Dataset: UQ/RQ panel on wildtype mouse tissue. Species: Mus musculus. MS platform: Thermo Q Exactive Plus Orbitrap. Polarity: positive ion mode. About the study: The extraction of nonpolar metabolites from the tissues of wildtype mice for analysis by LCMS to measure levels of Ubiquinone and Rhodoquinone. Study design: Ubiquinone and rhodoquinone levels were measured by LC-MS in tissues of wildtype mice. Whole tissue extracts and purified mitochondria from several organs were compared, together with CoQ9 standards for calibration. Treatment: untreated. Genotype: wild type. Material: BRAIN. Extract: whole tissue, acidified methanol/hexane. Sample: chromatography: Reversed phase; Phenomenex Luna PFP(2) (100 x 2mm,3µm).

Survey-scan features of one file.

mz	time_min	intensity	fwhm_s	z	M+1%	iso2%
941.713	8.70	3.8e4	16	-	-	-
836.580	8.70	3.4e4	1	-	-	-
927.702	8.70	2.8e4	3	-	-	-
638.615	8.70	2.4e4	2	1	46	-
754.567	8.70	3.2e4	29	-	-	-
679.473	8.71	2.5e4	5	-	-	-
836.571	8.72	2.9e4	2	-	-	-
769.555	8.72	2.8e4	21	-	-	-
830.555	8.72	2.5e4	13	-	-	-
621.424	8.74	2.7e4	1	-	-	-
925.747	8.74	2.6e4	1	-	-	-
751.535	8.74	2.5e4	2	-	-	-
951.703	8.74	2.5e4	2	-	-	-
638.605	8.74	2.5e4	3	-	-	-
786.482	8.76	7.3e4	3	-	-	-
889.670	8.76	2.8e4	11	-	-	-
730.569	8.76	4.0e4	31	-	-	-
828.557	8.76	2.9e4	1	-	-	-
924.768	8.76	3.4e4	4	-	-	-
865.680	8.77	3.6e4	17	-	-	-
649.431	8.77	3.0e4	2	-	-	-
929.676	8.77	2.8e4	2	-	-	-
600.613	8.77	2.5e4	5	-	-	-
967.681	8.77	2.4e4	1	1	57	-
730.424	8.78	5.0e4	5	-	-	-
915.697	8.78	4.1e4	33	-	-	-
871.724	8.78	3.7e4	20	-	-	-
655.382	8.78	3.7e4	49	-	-	-
772.513	8.78	3.6e4	52	-	-	-
886.701	8.78	3.6e4	25	-	-	-
944.718	8.78	3.1e4	32	1	92	-
748.548	8.78	2.6e4	3	-	-	-
863.648	8.78	2.5e4	10	1	64	-
857.669	8.78	2.5e4	7	-	-	-
665.461	8.78	4.4e4	54	-	-	-
775.572	8.79	3.0e4	44	-	-	-
626.404	8.79	3.2e4	38	-	-	-
672.532	8.79	2.5e4	33	-	-	-
905.652	8.79	3.8e4	2	-	-	-
605.411	8.79	3.3e4	17	-	-	-
619.428	8.79	2.7e4	14	-	-	-
887.712	8.79	2.6e4	4	-	-	-
914.742	8.79	2.6e4	2	-	-	-
934.723	8.79	3.3e4	3	-	-	-
927.711	8.79	3.1e4	15	-	-	-
611.605	8.79	3.1e4	12	-	-	-
733.562	8.79	2.6e4	17	-	-	-
871.725	8.80	4.1e4	8	1	48	-
882.659	8.80	3.3e4	23	-	-	-
800.545	8.80	2.7e4	38	-	-	-
887.704	8.81	2.5e4	4	-	-	-
793.553	8.81	3.1e4	4	-	-	-
899.730	8.81	2.9e4	3	-	-	-
649.440	8.83	2.6e4	1	1	41	-
638.616	8.83	2.6e4	2	-	-	-
793.556	8.83	2.5e4	2	-	-	-
881.646	8.84	3.7e4	2	-	-	-
775.567	8.84	2.5e4	2	-	-	-
934.695	8.85	3.9e4	11	-	-	-
905.646	8.85	3.7e4	2	-	-	-
940.742	8.85	2.5e4	18	-	-	-
885.696	8.87	7.2e4	218	-	-	-
730.424	8.87	5.6e4	14	-	-	-
938.731	8.87	5.6e4	59	-	-	-
918.708	8.87	5.6e4	50	-	-	-
833.589	8.87	4.5e4	66	-	-	-
927.709	8.87	3.8e4	8	-	-	-
882.660	8.87	3.5e4	18	-	-	-
951.691	8.87	3.5e4	23	-	-	-
649.435	8.87	3.2e4	25	-	-	-
611.603	8.87	3.2e4	3	-	-	-
836.573	8.87	3.1e4	4	-	-	-
889.674	8.87	3.1e4	5	-	-	-
899.727	8.87	2.8e4	3	-	-	-
785.587	8.87	2.6e4	14	-	-	-
759.607	8.88	2.6e4	8	-	-	-
716.557	8.88	2.6e4	47	-	-	-
733.562	8.88	2.5e4	23	-	-	-
752.542	8.89	5.3e4	27	1	34	-
915.696	8.89	4.5e4	5	-	-	-
941.713	8.89	4.1e4	11	-	-	-
861.610	8.89	3.2e4	22	-	-	-
949.683	8.89	2.4e4	1	-	-	-
775.573	8.89	3.0e4	18	-	-	-
723.508	8.89	2.8e4	9	1	53	-
687.398	8.89	2.7e4	2	-	-	-
906.648	8.89	2.5e4	7	-	-	-
868.702	8.89	5.1e4	70	-	-	-
924.770	8.89	4.7e4	37	-	-	-
927.699	8.89	3.7e4	2	-	-	-
969.722	8.89	2.7e4	2	-	-	-
929.680	8.89	2.5e4	4	-	-	-
887.702	8.90	2.6e4	4	-	-	-
951.677	8.91	2.5e4	1	-	-	-
905.639	8.91	4.6e4	19	-	-	-
925.718	8.91	3.7e4	2	-	-	-
940.742	8.91	3.0e4	7	-	-	-
953.722	8.91	2.9e4	6	-	-	-
781.601	8.91	2.7e4	11	-	-	-
767.529	8.92	2.4e4	21	-	-	-
611.606	8.93	2.6e4	5	-	-	-
748.545	8.93	2.5e4	3	-	-	-
752.536	8.95	4.5e4	1	-	-	-
848.657	8.95	2.6e4	2	-	-	-
836.576	8.96	3.1e4	1	-	-	-
925.716	8.96	2.7e4	1	-	-	-
730.569	8.97	4.1e4	17	1	43	-
785.584	8.98	2.7e4	3	-	-	-
914.742	8.98	2.7e4	2	-	-	-
751.535	8.99	2.6e4	7	-	-	-
688.523	8.99	2.5e4	59	-	-	-
774.573	8.99	2.7e4	21	-	-	-
687.385	8.99	3.4e4	21	-	-	-
857.665	8.99	2.5e4	4	-	-	-
925.711	9.01	3.5e4	2	-	-	-
621.436	9.01	2.9e4	2	-	-	-
830.557	9.01	2.7e4	26	-	-	-
934.722	9.02	3.2e4	1	-	-	-
621.423	9.02	2.7e4	1	-	-	-
899.740	9.03	2.6e4	3	-	-	-
748.547	9.03	2.6e4	6	-	-	-
785.587	9.03	2.5e4	6	-	-	-
865.679	9.04	4.3e4	34	-	-	-
621.432	9.04	3.5e4	1	-	-	-
670.425	9.04	2.8e4	11	-	-	-
927.706	9.04	2.7e4	5	-	-	-
818.583	9.05	3.9e4	28	-	-	-
934.695	9.05	3.3e4	2	-	-	-
619.427	9.05	2.9e4	10	-	-	-
908.684	9.05	6.0e4	43	-	-	-
905.642	9.05	4.1e4	6	1	52	-
879.606	9.05	4.0e4	23	1	51	-
793.555	9.05	2.8e4	15	-	-	-
699.400	9.05	2.6e4	20	-	-	-
788.633	9.05	2.4e4	11	-	-	-
836.580	9.05	3.1e4	8	-	-	-
752.543	9.06	5.4e4	17	-	-	-
925.700	9.06	2.7e4	1	-	-	-
679.479	9.10	2.5e4	5	-	-	-
890.652	9.10	2.6e4	26	-	-	-
759.602	9.10	2.5e4	2	-	-	-
751.536	9.10	2.4e4	6	-	-	-
881.655	9.12	5.7e4	42	-	-	-
939.738	9.12	5.2e4	98	-	-	-
941.713	9.12	4.1e4	10	-	-	-
949.664	9.12	2.7e4	2	-	-	-
863.636	9.12	2.6e4	1	-	-	-
925.712	9.12	3.2e4	2	-	-	-
621.435	9.12	3.1e4	6	-	-	-
730.434	9.12	3.5e4	1	-	-	-
730.554	9.12	3.5e4	1	-	-	-
887.705	9.12	2.5e4	4	-	-	-
862.511	9.13	2.6e4	2	-	-	-
886.702	9.15	4.0e4	23	-	-	-
941.707	9.15	3.9e4	2	-	-	-
649.435	9.15	3.9e4	9	1	41	-
757.580	9.15	3.6e4	51	-	-	-
836.575	9.15	3.5e4	10	-	-	-
889.673	9.15	3.4e4	10	-	-	-
611.604	9.15	3.3e4	13	-	-	-
914.733	9.15	3.3e4	10	-	-	-
899.731	9.15	3.2e4	4	-	-	-
699.400	9.15	3.2e4	3	-	-	-
944.720	9.15	3.0e4	13	-	-	-
967.681	9.15	3.0e4	2	-	-	-
945.731	9.15	3.0e4	17	-	-	-
748.549	9.15	2.7e4	8	-	-	-
785.586	9.15	2.6e4	10	-	-	-
906.646	9.15	2.6e4	6	-	-	-
600.612	9.15	2.6e4	19	-	-	-
857.669	9.15	2.5e4	3	-	-	-
940.745	9.15	2.5e4	4	-	-	-
677.468	9.15	2.4e4	2	-	-	-
949.682	9.15	2.4e4	1	-	-	-
730.425	9.15	5.4e4	5	-	-	-
730.436	9.16	3.2e4	1	-	-	-
861.608	9.16	3.4e4	1	-	-	-
736.558	9.17	4.1e4	1	-	-	-
945.721	9.17	2.5e4	4	-	-	-
871.725	9.17	3.8e4	19	-	-	-
941.716	9.18	3.1e4	3	-	-	-
781.599	9.18	2.9e4	14	-	-	-
818.583	9.19	3.6e4	10	-	-	-
887.714	9.19	2.6e4	3	-	-	-
769.557	9.19	3.1e4	39	-	-	-
754.567	9.20	3.3e4	19	-	-	-
828.550	9.20	3.3e4	54	1	54	-
681.493	9.20	2.8e4	14	-	-	-
905.642	9.22	4.7e4	9	-	-	-
870.714	9.22	4.4e4	23	-	-	-
925.724	9.22	4.0e4	2	-	-	-
941.714	9.22	3.8e4	10	-	-	-
927.707	9.22	3.5e4	11	-	-	-
611.606	9.22	3.1e4	25	-	-	-
940.742	9.22	2.7e4	9	-	-	-
932.682	9.22	2.7e4	3	-	-	-
967.678	9.22	2.6e4	2	-	-	-
951.693	9.23	2.9e4	7	-	-	-
857.669	9.23	2.5e4	3	1	75	-
730.424	9.24	4.6e4	4	-	-	-
621.436	9.24	3.0e4	4	-	-	-
699.397	9.24	2.7e4	3	-	-	-
887.705	9.24	2.5e4	3	-	-	-
730.435	9.24	3.3e4	2	-	-	-
748.547	9.24	2.8e4	3	-	-	-
681.494	9.24	2.6e4	2	-	-	-
934.695	9.25	3.9e4	14	-	-	-
752.548	9.26	4.8e4	4	-	-	-
914.730	9.26	2.8e4	5	-	-	-
730.425	9.26	4.4e4	1	-	-	-
905.648	9.26	3.8e4	1	-	-	-
621.427	9.26	3.4e4	5	-	-	-
882.661	9.26	3.3e4	9	-	-	-
945.731	9.26	2.8e4	25	-	-	-
857.672	9.26	2.5e4	2	-	-	-
899.729	9.26	2.7e4	1	-	-	-
681.492	9.29	2.5e4	5	-	-	-
800.548	9.29	2.4e4	2	-	-	-
730.436	9.29	3.2e4	3	-	-	-
925.724	9.29	2.7e4	2	-	-	-
748.557	9.30	2.5e4	3	-	-	-
730.424	9.32	3.8e4	1	-	-	-
626.400	9.33	2.5e4	2	-	-	-
621.429	9.33	2.8e4	3	-	-	-
800.539	9.34	2.6e4	2	-	-	-
754.566	9.34	3.3e4	6	-	-	-
925.724	9.34	3.0e4	1	-	-	-
752.545	9.34	5.0e4	6	-	-	-
750.535	9.34	3.9e4	158	1	59	-
748.550	9.34	2.4e4	2	-	-	-
934.721	9.37	3.0e4	2	-	-	-
925.703	9.37	3.0e4	2	-	-	-
793.555	9.37	2.8e4	15	-	-	-
931.679	9.37	4.8e4	66	-	-	-
905.641	9.37	4.3e4	10	-	-	-
927.714	9.37	3.8e4	2	1	58	-
934.695	9.37	3.4e4	3	-	-	-
836.581	9.37	3.4e4	5	-	-	-
687.386	9.37	2.9e4	4	-	-	-
626.405	9.37	2.7e4	5	-	-	-
699.405	9.37	2.6e4	2	-	-	-
812.637	9.37	2.5e4	15	-	-	-
949.666	9.37	2.5e4	2	1	55	-
855.635	9.37	2.5e4	1	-	-	-
755.571	9.37	2.4e4	3	-	-	-
914.728	9.37	2.8e4	4	-	-	-
916.699	9.37	2.4e4	3	-	-	-
943.717	9.38	4.3e4	70	-	-	-
752.551	9.38	4.7e4	3	-	-	-
730.423	9.40	5.1e4	6	-	-	-
934.718	9.40	4.2e4	7	-	-	-
611.355	9.40	3.3e4	18	-	-	-
863.639	9.40	3.0e4	1	1	54	-
699.399	9.40	2.8e4	3	-	-	-
619.426	9.40	2.6e4	33	-	-	-
906.653	9.40	2.4e4	5	-	-	-
886.701	9.40	3.9e4	10	1	71	-
621.420	9.40	3.2e4	1	-	-	-
951.688	9.40	3.1e4	12	-	-	-
649.434	9.40	3.1e4	18	1	42	28
940.740	9.40	2.6e4	10	-	-	-
866.686	9.40	2.6e4	49	-	-	-
830.556	9.42	2.6e4	11	-	-	-
730.569	9.42	4.2e4	22	-	-	-
681.493	9.42	2.6e4	9	-	-	-
927.699	9.43	2.8e4	3	-	-	-
940.750	9.43	2.8e4	4	-	-	-
926.708	9.43	2.8e4	1	-	-	-
941.710	9.44	3.6e4	9	-	-	-
626.404	9.44	3.0e4	15	-	-	-
889.670	9.44	2.9e4	24	-	-	-
730.436	9.44	3.5e4	2	-	-	-
927.709	9.44	2.8e4	2	-	-	-
905.635	9.46	3.6e4	3	-	-	-
836.576	9.46	3.1e4	6	-	-	-
687.386	9.46	2.9e4	10	-	-	-
785.588	9.46	2.7e4	9	-	-	-
951.696	9.47	3.3e4	3	-	-	-
631.537	9.48	7.6e4	60	-	-	-
870.714	9.48	4.5e4	26	-	-	-
924.769	9.48	4.0e4	17	-	-	-
800.546	9.48	2.8e4	9	-	-	-
942.708	9.48	2.6e4	7	-	-	-
774.574	9.49	2.5e4	6	-	-	-
923.764	9.50	7.1e4	30	-	-	-
730.424	9.50	4.7e4	3	-	-	-
943.718	9.50	4.0e4	3	-	-	-
621.428	9.50	2.9e4	6	-	-	-
759.609	9.50	2.4e4	8	-	-	-
882.659	9.50	3.5e4	19	-	-	-
802.457	9.50	3.3e4	2	-	-	-
899.730	9.50	3.0e4	3	-	-	-
605.411	9.50	3.0e4	46	-	-	-
800.542	9.50	2.4e4	2	-	-	-
733.561	9.52	2.8e4	8	-	-	-
940.742	9.52	2.7e4	3	-	-	-
892.693	9.52	5.1e4	72	-	-	-
925.713	9.52	3.4e4	2	-	-	-
951.681	9.52	3.1e4	1	-	-	-
621.433	9.53	3.0e4	5	-	-	-
905.648	9.55	4.0e4	3	-	-	-
886.707	9.55	3.3e4	3	1	66	-
951.686	9.55	2.9e4	1	-	-	-
933.697	9.55	7.7e4	62	-	-	-
915.697	9.55	4.9e4	36	-	-	-
730.424	9.55	4.8e4	1	1	37	-
879.605	9.55	4.7e4	33	-	-	-
905.637	9.55	3.9e4	3	-	-	-
861.607	9.55	3.7e4	9	-	-	-
927.706	9.55	3.3e4	6	-	-	-
914.732	9.55	3.0e4	16	-	-	-
949.677	9.55	2.6e4	5	-	-	-
953.712	9.55	2.6e4	1	-	-	-
610.607	9.55	5.3e4	4	-	-	-
800.547	9.56	2.7e4	9	-	-	-
757.583	9.56	2.8e4	1	-	-	-
681.493	9.57	2.6e4	12	-	-	-
802.481	9.58	3.3e4	47	-	-	-
748.548	9.59	2.5e4	7	-	-	-
837.597	9.59	2.5e4	2	-	-	-
905.636	9.59	3.4e4	2	-	-	-
886.701	9.59	2.9e4	2	-	-	-
610.601	9.61	6.3e4	3	-	-	-
927.706	9.61	3.2e4	3	-	-	-
890.651	9.61	2.5e4	7	-	-	-
730.424	9.61	4.5e4	2	-	-	-
941.719	9.61	3.7e4	1	1	64	107
802.459	9.61	3.5e4	2	-	-	-
951.685	9.61	3.3e4	3	-	-	-
611.605	9.61	2.8e4	4	-	-	-
937.727	9.62	8.8e4	196	-	-	-
773.429	9.62	7.2e4	3	-	-	-
884.686	9.62	5.5e4	62	-	-	-
915.697	9.62	4.3e4	9	-	-	-
931.685	9.62	4.1e4	1	1	55	-
871.725	9.62	3.7e4	20	-	-	-
941.712	9.62	3.7e4	7	1	64	107
865.680	9.62	3.5e4	10	-	-	-
886.701	9.62	3.3e4	5	-	-	-
621.429	9.62	3.2e4	2	-	-	-
863.646	9.62	3.0e4	2	1	61	-
940.743	9.62	2.9e4	7	-	-	-
916.689	9.62	2.7e4	7	-	-	-
967.681	9.62	2.6e4	14	-	-	-
687.386	9.62	2.5e4	6	-	-	-
679.477	9.62	2.4e4	11	-	-	-
931.678	9.63	4.2e4	5	-	-	-
665.457	9.63	3.9e4	1	-	-	-
899.740	9.63	3.2e4	3	-	-	-
866.688	9.63	2.8e4	6	-	-	-
748.554	9.63	2.6e4	2	-	-	-
730.435	9.63	3.5e4	1	-	-	-
951.698	9.63	2.8e4	3	-	-	-
754.567	9.64	3.3e4	6	-	-	-
887.704	9.64	2.5e4	8	-	-	-
861.603	9.65	2.4e4	1	-	-	-
905.645	9.65	3.8e4	4	-	-	-
605.528	9.67	4.7e4	194	-	-	-
879.610	9.67	3.3e4	2	-	-	-
865.688	9.67	2.9e4	2	-	-	-
908.685	9.68	5.8e4	8	-	-	-
939.740	9.68	4.8e4	3	1	49	-
868.700	9.68	4.6e4	3	-	-	-
925.704	9.68	3.7e4	2	1	57	78
905.635	9.68	3.6e4	2	-	-	-
687.389	9.68	3.3e4	1	-	-	-
951.682	9.68	3.3e4	2	-	-	-
945.731	9.68	2.7e4	7	-	-	-
944.722	9.68	2.6e4	3	-	-	-
858.678	9.68	2.5e4	2	-	-	-
929.691	9.68	2.5e4	3	-	-	-
699.402	9.68	2.4e4	1	-	-	-
916.683	9.68	2.4e4	2	-	-	-
701.409	9.68	3.5e4	2	-	-	-
951.693	9.68	3.5e4	1	-	-	-
611.603	9.68	3.0e4	1	-	-	-
812.643	9.68	2.7e4	2	-	-	-
925.736	9.69	2.6e4	1	-	-	-
862.497	9.69	3.3e4	1	-	-	-
696.652	9.69	2.9e4	5	-	-	-
621.432	9.70	3.6e4	7	-	-	-
608.390	9.70	2.6e4	1	-	-	-
616.466	9.70	2.5e4	4	-	-	-
826.591	9.70	4.3e4	1	-	-	-
613.342	9.70	2.6e4	1	-	-	-
625.392	9.70	6.8e4	3	-	-	-
610.595	9.70	3.9e4	1	-	-	-
643.370	9.70	2.8e4	1	-	-	-
722.510	9.71	7.7e4	4	-	-	-
631.558	9.71	5.7e4	3	-	-	-
954.788	9.71	5.0e4	1	-	-	-
649.431	9.71	3.2e4	2	-	-	-
655.378	9.71	2.9e4	1	-	-	-
622.408	9.71	2.5e4	1	-	-	-
764.293	9.71	8.3e4	2	-	-	-
824.595	9.71	7.6e4	1	-	-	-
724.532	9.71	6.0e4	1	-	-	-
699.532	9.71	3.9e4	4	-	-	-
761.972	9.71	3.8e4	1	-	-	-
760.811	9.71	8.4e4	2	1	56	-
